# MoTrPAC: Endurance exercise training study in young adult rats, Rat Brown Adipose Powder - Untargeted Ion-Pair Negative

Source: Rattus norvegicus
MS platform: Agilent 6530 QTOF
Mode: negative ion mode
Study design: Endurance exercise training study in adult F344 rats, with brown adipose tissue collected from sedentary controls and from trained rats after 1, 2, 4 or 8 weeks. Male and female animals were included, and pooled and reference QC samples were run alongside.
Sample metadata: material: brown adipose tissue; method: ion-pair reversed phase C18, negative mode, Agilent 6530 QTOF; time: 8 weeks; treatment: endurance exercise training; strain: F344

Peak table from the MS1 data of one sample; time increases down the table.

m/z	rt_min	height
738.279	14.87	4.0e3
848.454	14.87	3.8e3
592.300	14.87	3.2e3
335.190	14.87	2.8e3
998.288	14.87	2.3e3
415.353	14.87	2.2e3
592.252	14.89	7.0e3
802.470	14.89	3.6e3
646.234	14.89	3.1e3
461.289	14.89	3.0e3
459.343	14.89	2.9e3
337.193	14.89	2.5e3
677.230	14.89	2.5e3
946.355	14.89	2.4e3
297.244	14.90	1.0e4
594.341	14.90	9.9e3
503.334	14.90	9.4e3
561.255	14.90	9.1e3
751.276	14.90	8.9e3
929.494	14.90	8.9e3
836.253	14.90	7.2e3
829.524	14.90	6.4e3
1100.652	14.90	4.8e3
1014.471	14.90	3.7e3
589.313	14.90	3.4e3
673.289	14.90	3.1e3
585.338	14.90	2.7e3
225.186	14.90	2.7e3
758.265	14.90	2.4e3
1074.637	14.90	2.1e3
367.217	14.92	7.7e3
594.302	14.94	8.9e3
850.468	14.94	8.8e3
892.517	14.94	8.4e3
835.514	14.94	8.0e3
714.297	14.94	7.3e3
506.349	14.94	5.3e3
833.496	14.94	4.7e3
694.233	14.94	4.7e3
435.210	14.94	3.9e3
